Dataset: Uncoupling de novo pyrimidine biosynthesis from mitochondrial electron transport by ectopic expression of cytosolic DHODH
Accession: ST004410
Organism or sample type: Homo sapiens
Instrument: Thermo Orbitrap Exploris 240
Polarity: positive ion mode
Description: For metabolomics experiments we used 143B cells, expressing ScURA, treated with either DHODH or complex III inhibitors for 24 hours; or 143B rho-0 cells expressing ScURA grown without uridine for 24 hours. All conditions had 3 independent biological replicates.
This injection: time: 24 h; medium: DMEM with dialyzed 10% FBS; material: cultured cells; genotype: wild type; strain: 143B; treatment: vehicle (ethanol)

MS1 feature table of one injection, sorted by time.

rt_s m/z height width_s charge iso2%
845 590.792 1.3e5 6 - -
845 630.810 1.1e5 6 - -
845 652.793 8.4e4 4 - -
846 326.874 5.6e5 19 - -
846 392.846 3.0e5 8 - -
846 370.864 2.9e5 7 - -
846 538.829 2.2e5 8 - -
846 516.847 1.8e5 9 - -
846 736.774 8.5e4 6 - -
846 684.812 1.7e5 7 - -
846 706.793 1.3e5 5 - -
846 622.811 1.2e5 7 - -
846 666.775 1.0e5 8 - -
846 600.829 8.4e4 14 - -
847 790.776 8.5e4 6 - -
847 753.803 7.3e4 5 - -
848 764.794 6.9e4 5 - -
851 261.121 1.1e5 9 - -
851 817.724 8.8e4 6 - -
852 89.107 9.9e4 13 - -
853 316.189 2.5e5 21 1 -
853 274.900 2.0e5 4 - -
853 202.922 8.2e4 9 - -
854 234.077 7.6e5 17 - -
854 158.165 3.7e5 21 - -
854 168.941 2.2e5 6 - -
854 201.073 1.9e5 13 - -
854 203.223 1.4e5 12 - -
854 410.882 8.4e4 6 - -
855 68.728 2.9e5 6 - -
855 164.930 9.2e4 19 - -
856 168.949 8.6e5 4 - -
856 274.900 6.1e5 7 - -
856 60.985 1.8e5 4 - -
856 72.759 1.5e5 6 - -
856 432.838 1.0e5 6 - -
857 560.811 2.0e5 19 - -
857 85.221 1.8e5 5 - -
857 578.847 1.5e5 7 - -
857 274.926 1.4e5 6 - -
